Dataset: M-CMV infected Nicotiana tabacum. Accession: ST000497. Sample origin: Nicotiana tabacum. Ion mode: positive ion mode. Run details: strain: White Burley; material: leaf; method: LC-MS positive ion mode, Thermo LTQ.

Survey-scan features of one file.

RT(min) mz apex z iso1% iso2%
1.28 222.0 3.4e5 1 9 -
1.30 179.1 6.5e5 1 14 -
1.30 357.2 2.6e5 1 22 4
1.31 161.1 5.5e6 1 12 -
1.31 332.2 3.6e5 1 14 4
1.32 124.0 1.2e5 1 10 -
1.32 256.1 1.2e5 1 14 -
1.32 206.1 6.5e4 1 17 -
1.32 147.0 5.9e4 - - -
1.33 130.0 1.8e5 1 13 -
1.35 138.0 3.4e6 1 10 1
1.35 323.1 1.4e5 - - -
1.36 186.1 5.2e6 1 10 1
1.36 371.1 4.7e5 1 23 5
1.36 185.2 1.4e5 - - -
1.36 370.4 1.0e5 - - -
1.36 182.1 5.8e5 1 11 -
1.38 190.1 7.2e4 1 13 -
1.38 245.0 1.1e6 1 12 3
1.38 488.9 3.8e5 1 20 6
1.38 102.1 1.0e5 - - -
1.38 267.2 6.4e4 - - -
1.41 256.0 1.7e5 1 9 6
1.43 136.1 7.9e4 - - -
1.44 168.1 7.8e4 - - -
1.45 205.0 4.5e5 1 8 3
1.45 188.1 1.7e5 1 11 -
1.45 210.0 5.6e4 - - -
1.46 319.0 1.0e5 1 19 -
1.46 204.3 6.3e4 - - -
1.46 132.0 2.1e6 1 7 1
1.46 123.1 7.3e4 - - -
1.47 176.1 9.0e4 - - -
1.47 307.0 7.5e4 1 18 -
1.51 135.0 2.1e7 1 6 1
1.51 412.9 8.8e4 1 17 -
1.51 590.1 8.6e4 1 19 -
1.52 269.0 6.5e5 1 14 -
1.52 268.4 2.0e5 - - -
1.53 132.1 1.6e6 1 8 -
1.53 266.0 1.2e5 1 20 -
1.54 348.2 2.1e5 1 16 4
1.55 284.1 3.0e5 1 13 -
1.56 168.1 8.5e4 - - -
1.56 126.1 6.7e4 - - -
1.58 96.2 1.2e5 - - -
1.62 88.0 1.5e5 - - -
1.62 102.1 1.1e5 - - -
1.62 474.5 8.7e4 1 27 5
1.63 169.1 2.1e5 1 11 -
1.66 95.6 6.3e4 - - -
1.68 88.0 1.2e7 1 5 -
1.68 210.9 5.9e4 - - -
1.69 161.0 6.5e4 - - -
1.69 328.2 6.7e4 1 18 -
1.72 168.1 1.1e5 - - -
1.75 443.3 5.7e4 1 27 18
1.77 282.2 1.0e5 - - -
1.77 270.1 1.5e5 1 16 -
1.78 391.0 8.4e4 - - -
1.80 159.2 9.4e4 - - -
1.82 220.1 1.0e6 1 9 6
1.82 439.1 1.8e5 1 22 15
1.82 242.2 6.7e4 - - -
1.82 461.0 6.4e4 1 31 21
1.84 627.5 6.7e4 1 34 9
1.86 304.1 6.8e4 - - -
1.86 185.1 6.0e4 - - -
1.88 243.3 1.5e5 1 23 -
1.89 174.1 5.0e6 1 10 1
1.89 173.2 2.7e6 - - -
1.89 172.2 1.7e6 - - -
1.89 346.1 2.0e5 - - -
1.89 347.1 1.7e5 1 18 4
1.89 345.1 1.7e5 - - -
1.89 344.1 8.1e4 - - -
1.90 171.2 5.8e5 - - -
1.91 166.1 4.6e6 1 11 1
1.91 96.2 2.7e5 - - -
1.91 331.0 2.2e5 1 17 5
1.91 188.1 7.6e4 - - -
1.95 122.0 1.3e7 1 8 -
1.95 105.1 6.1e4 - - -
1.95 242.9 1.0e5 1 26 -
1.95 400.1 7.1e4 - - -
1.95 195.0 6.0e4 - - -
1.99 102.1 1.3e5 - - -
2.02 95.6 7.5e4 - - -
2.02 184.2 5.8e4 - - -
2.02 348.2 9.0e4 1 21 -
2.04 212.1 9.3e4 - - -
2.05 316.4 1.8e5 1 15 -
2.08 265.2 1.7e5 1 19 7
2.09 220.2 5.3e5 1 10 3
2.09 242.2 7.0e4 1 18 -
2.11 96.0 1.4e5 - - -
2.12 250.2 1.6e5 1 18 -
2.14 448.3 2.6e5 1 22 3
2.14 155.1 7.1e4 1 16 -
2.15 252.0 1.2e5 1 19 -
2.19 319.2 3.1e5 1 18 -
2.20 300.4 1.3e5 - - -
2.20 599.6 6.4e4 1 32 -
2.21 161.0 6.3e5 1 12 -
2.23 490.1 6.2e4 1 29 -
2.24 210.2 8.0e6 1 13 2
2.24 419.1 1.3e6 1 27 5
2.24 418.3 3.1e5 - - -
2.24 232.2 7.0e4 - - -
2.24 488.1 5.7e4 1 35 -
2.25 209.3 1.1e6 - - -
2.25 515.2 8.5e4 1 31 10
2.25 579.3 5.8e4 1 48 -
2.26 306.2 5.6e4 - - -
2.27 205.1 8.0e5 1 12 -
2.28 316.3 3.3e5 1 21 3
2.29 265.3 6.7e4 - - -
2.30 295.1 5.7e4 - - -
2.31 256.1 8.7e4 1 11 -
2.32 130.1 1.8e6 1 9 -
2.33 300.3 1.3e5 - - -
2.34 545.2 6.7e4 1 24 7
2.35 194.0 6.2e4 - - -
2.35 387.0 7.9e4 1 25 -
2.38 318.2 1.7e5 1 18 4
2.38 476.5 6.1e4 1 30 9
2.38 323.2 5.6e4 - - -
2.40 152.1 6.9e4 - - -
2.40 295.1 5.8e4 1 25 -
2.53 114.0 3.5e5 1 11 -
2.54 300.2 5.9e4 - - -
2.56 181.1 7.8e4 - - -
2.61 198.0 2.1e5 - - -
2.62 197.1 6.2e5 - - -
2.62 195.9 1.2e5 - - -
2.62 404.0 2.7e5 1 18 6
2.62 409.2 7.9e4 1 20 -
2.63 291.1 7.8e4 - - -
2.64 187.1 1.5e5 1 16 -
2.64 360.1 8.4e4 1 32 -
2.64 284.1 7.9e4 1 17 21
2.64 169.1 3.3e6 1 21 3
2.64 168.2 3.7e5 - - -
2.64 191.1 3.5e5 1 19 4
2.64 359.0 1.6e5 - - -
2.65 329.2 1.0e5 1 18 -
2.65 324.1 1.0e5 1 19 5
2.65 95.5 7.2e4 - - -
2.66 369.1 6.4e5 - - -
2.66 376.2 8.8e4 1 13 -
2.66 439.3 6.4e4 1 21 -
2.66 434.1 6.3e4 1 32 25
2.66 368.1 3.4e5 - - -
2.67 185.1 1.1e7 1 9 -
2.67 369.0 1.8e6 1 23 5
2.67 207.1 9.1e5 1 12 -
2.67 391.1 6.7e5 1 23 5
2.67 201.8 6.5e5 1 11 -
2.67 390.3 2.5e5 - - -
2.67 623.1 1.4e5 1 39 6
2.67 606.2 9.4e4 1 54 21
2.68 206.3 8.9e4 - - -
2.70 96.1 2.8e5 - - -
2.72 95.4 6.3e4 - - -
2.73 344.2 8.1e4 1 14 -
2.76 224.1 9.9e4 1 18 -
2.76 478.0 8.6e4 - - -
2.76 231.3 5.7e4 - - -
2.77 200.1 2.7e7 1 12 -
2.77 202.0 8.4e6 1 11 1
2.77 398.9 6.9e5 1 28 -
2.77 400.9 4.4e5 1 31 21
2.77 222.1 1.4e5 1 20 -
2.77 508.1 1.2e5 1 13 30
2.77 331.2 1.1e5 1 27 13
2.77 851.8 1.0e5 1 32 -
2.77 477.9 9.8e4 - - -
2.77 479.9 5.9e4 1 33 20
2.77 478.9 5.7e4 - - -
2.77 272.8 5.7e4 - - -
2.78 419.3 7.9e4 1 17 -
2.80 430.5 8.8e4 1 27 16
2.83 370.1 2.5e5 1 20 5
2.83 95.8 1.6e5 - - -
2.84 312.2 1.5e5 1 26 6
2.84 340.4 6.0e4 1 25 13
2.85 252.1 7.5e4 1 17 -
2.85 257.2 5.9e4 1 26 -
2.86 420.3 4.2e5 1 21 5
2.86 425.3 1.6e5 1 24 -
2.87 188.1 9.1e4 1 19 -
2.88 288.2 2.4e5 1 18 5
2.88 293.2 7.3e4 1 23 23
2.89 388.4 6.3e4 1 30 23
2.90 204.1 1.1e5 - - -
2.91 312.1 1.6e5 1 16 -
2.91 700.1 8.3e4 1 40 -
2.92 217.1 1.1e5 1 22 -
2.94 95.5 7.1e4 - - -
2.95 365.3 9.4e4 1 19 8
2.96 214.2 6.1e4 - - -
2.97 377.3 2.2e5 1 18 4
2.97 399.3 6.8e4 1 32 -
2.97 431.3 7.2e4 - - -
2.98 244.0 6.3e6 1 19 -
2.98 246.0 5.9e6 1 11 1
2.98 488.9 2.9e5 1 24 -
2.98 490.8 1.3e5 1 22 -
2.98 486.8 1.1e5 - - -
2.98 268.1 8.8e4 1 15 -
2.98 266.1 8.1e4 1 15 -
2.98 521.9 6.0e4 1 47 -
3.01 280.1 5.8e4 - - -
3.03 198.2 1.1e5 - - -
3.03 196.1 3.9e5 - - -
3.03 197.1 2.7e5 - - -
3.03 218.1 7.2e4 - - -
3.04 432.4 1.3e5 1 18 -
3.05 406.1 1.2e5 1 33 -
3.05 411.4 7.3e4 1 29 23
3.07 182.1 7.2e4 - - -
3.09 370.1 1.3e5 1 18 7
3.09 162.1 7.8e4 - - -
3.10 201.2 1.6e5 - - -
3.14 423.2 6.3e4 1 26 -
3.15 238.2 9.8e4 - - -
3.16 537.1 2.1e5 1 23 6
3.18 304.1 8.6e4 - - -
3.19 400.2 1.6e5 - - -
3.19 193.1 7.3e4 - - -
3.22 239.1 3.6e5 1 12 -
3.22 234.1 7.4e6 1 11 2
3.22 217.1 1.2e6 1 11 -
3.22 455.1 4.7e5 1 20 4
3.22 139.1 6.2e4 - - -
3.23 434.3 8.5e4 1 28 -
3.24 188.1 2.0e5 1 16 10
3.24 210.2 6.6e4 - - -
3.26 266.1 4.5e5 1 13 -
3.26 271.2 9.4e4 - - -
3.27 172.2 8.2e4 - - -
3.29 236.1 1.9e6 1 10 2
3.29 241.1 1.6e5 1 18 -
3.29 240.1 5.8e4 - - -
3.30 159.1 1.4e5 1 17 -
3.30 218.9 7.4e4 1 16 -
3.32 96.0 3.0e5 - - -
3.32 225.2 6.5e4 - - -
3.34 321.1 1.9e5 1 15 4
3.34 343.3 6.8e4 1 26 -
3.35 688.2 7.3e4 1 34 14
3.39 321.2 1.2e5 1 18 -
3.43 298.1 6.7e4 1 20 -
3.44 95.6 1.2e5 - - -
3.45 151.1 1.1e6 1 17 2
3.46 150.2 9.8e4 - - -
3.46 197.1 1.9e5 - - -
3.46 192.0 1.1e5 1 15 -
3.52 390.4 3.1e5 1 36 6
3.52 389.4 6.9e5 - - -
3.52 326.2 7.4e4 1 21 -
3.54 218.2 3.4e5 1 15 -
3.57 96.1 4.1e5 - - -
3.57 315.3 6.2e4 - - -
3.59 199.0 4.7e6 1 15 2
3.59 204.1 9.7e5 1 16 -
3.59 446.1 7.0e4 - - -
3.60 181.2 5.6e6 - - -
3.60 203.1 3.5e6 - - -
3.60 182.2 1.4e6 1 17 2
3.60 383.0 4.4e5 - - -
3.60 384.0 2.4e5 1 30 4
3.60 377.8 1.7e5 - - -
3.60 136.1 1.6e5 1 14 -
3.60 232.9 1.0e5 - - -
3.60 376.9 8.0e4 - - -
3.60 198.0 1.8e7 - - -
3.60 180.2 1.4e6 - - -
3.60 179.1 1.9e5 - - -
3.60 382.2 1.5e5 - - -
3.60 219.1 6.2e4 - - -
3.61 135.1 5.1e5 - - -
3.61 202.1 3.2e5 - - -
3.61 262.3 1.1e5 1 21 -
3.61 448.2 5.6e4 - - -
3.62 134.1 7.2e4 - - -
3.63 841.4 2.2e5 1 38 15
3.64 700.2 8.8e4 1 39 14
3.65 95.9 2.5e5 - - -
3.66 322.3 9.2e4 1 18 10
3.68 519.1 7.3e4 1 31 -
3.69 823.3 1.2e5 1 40 -
3.75 522.4 2.0e5 - - -
3.75 523.4 1.7e5 1 40 14
3.75 371.1 1.4e5 1 22 -
3.75 393.3 8.9e4 1 29 -
3.77 839.3 1.7e5 1 52 18
3.81 280.2 1.5e5 1 13 -
3.82 316.1 7.7e4 1 23 -
3.82 321.3 6.0e4 1 26 -
3.83 150.1 6.8e5 - - -
3.83 151.1 1.9e5 - - -
3.83 182.0 9.4e4 - - -
3.83 167.0 7.3e4 - - -
3.83 149.1 5.9e4 - - -
3.84 180.1 2.1e5 - - -
3.87 254.1 1.1e5 1 20 -
3.87 319.1 5.7e4 1 17 -
3.87 239.3 5.8e4 - - -
3.89 821.2 7.6e4 1 47 -
3.90 457.1 1.3e5 1 27 -
3.92 194.1 1.9e5 - - -
3.93 171.2 1.6e5 - - -
3.93 228.0 8.0e4 1 20 -
3.94 319.0 6.5e4 - - -
3.96 211.1 9.1e4 - - -
3.97 206.2 2.8e5 1 14 -
3.98 195.9 1.1e5 - - -
3.99 302.2 1.0e5 - - -
3.99 325.3 8.8e4 1 30 10
4.00 301.2 2.1e5 - - -
4.00 324.3 1.6e5 - - -
4.00 300.2 9.9e4 - - -
4.00 625.3 9.1e4 - - -
4.00 319.1 7.4e4 - - -
4.00 626.3 7.1e4 1 56 25
4.01 96.1 5.0e5 - - -
4.01 172.1 1.1e5 - - -
4.01 195.1 9.8e4 - - -
4.02 190.1 1.3e5 - - -
4.02 227.2 9.4e4 - - -
4.02 222.0 8.3e4 - - -
4.02 173.0 6.6e4 - - -
4.06 823.3 1.7e5 1 52 13
4.06 845.5 7.2e4 1 39 10
4.08 404.5 8.9e4 1 30 11
4.11 821.3 4.6e5 1 39 -
4.11 181.1 4.0e5 - - -
4.11 843.5 1.1e5 1 48 -
4.11 838.0 8.0e4 1 53 -
4.12 838.2 8.6e4 1 49 -
4.14 191.1 5.6e4 - - -
4.16 278.3 4.9e6 1 25 3
4.16 591.2 6.9e4 1 42 -
4.17 548.3 2.3e5 1 47 14
4.17 209.1 1.3e5 - - -
4.17 553.4 9.1e4 1 47 19
4.17 531.2 6.4e4 1 51 -
4.17 525.5 5.8e4 1 23 -
4.18 969.1 6.3e4 1 55 13
4.20 348.2 8.7e4 1 21 -
4.21 342.2 1.7e5 1 22 -
4.21 407.3 6.9e4 1 22 -
4.22 212.1 8.8e5 - - -
4.22 213.1 3.2e5 1 12 -
4.22 195.1 1.7e5 - - -
4.22 217.1 6.6e4 - - -
4.27 549.2 7.5e4 1 52 13
4.28 450.3 6.6e5 1 23 5
4.28 455.4 4.2e5 1 24 6
4.28 246.3 1.1e5 1 17 -
4.28 954.4 1.1e5 1 78 26
4.29 807.5 6.5e4 1 50 11
4.32 318.1 1.1e5 1 24 6
4.34 359.3 1.0e5 1 30 -
4.34 488.2 7.2e4 1 22 -
4.36 357.4 5.6e4 1 33 -
4.37 372.1 7.1e4 1 23 -
4.42 96.7 1.3e6 - - -
4.46 807.5 4.4e6 1 43 14
4.46 829.5 1.3e6 1 44 12
4.46 851.5 1.2e5 1 51 16
4.46 93.0 6.5e4 - - -
4.48 954.5 1.9e5 1 68 26
4.49 598.3 6.8e4 1 30 14
4.51 363.4 7.5e4 1 23 -
4.51 305.2 6.6e4 1 27 30
4.55 403.4 1.2e5 1 34 11
4.55 374.1 5.8e4 1 27 -
4.57 470.3 1.6e6 1 25 5
4.57 475.4 5.3e5 1 27 8
4.57 394.3 2.3e5 1 31 4
4.57 399.3 1.3e5 1 24 6
4.57 453.4 6.7e4 1 35 -
4.60 293.3 1.0e5 1 25 -
4.60 288.1 1.3e5 1 21 -
4.61 805.3 2.2e5 1 42 17
4.61 827.5 7.6e4 1 42 12
4.62 227.1 2.2e6 1 14 2
4.62 210.2 2.5e5 1 17 -
4.62 232.2 1.2e5 1 23 -
4.62 226.1 6.5e6 - - -
4.62 209.2 9.7e5 - - -
4.62 225.3 9.4e5 - - -
4.62 208.2 6.5e5 - - -
4.62 231.2 3.7e5 - - -
4.62 433.9 1.2e5 1 26 -
4.62 207.3 9.2e4 - - -
4.64 490.2 4.9e5 1 30 6
4.64 495.3 1.1e5 1 24 15
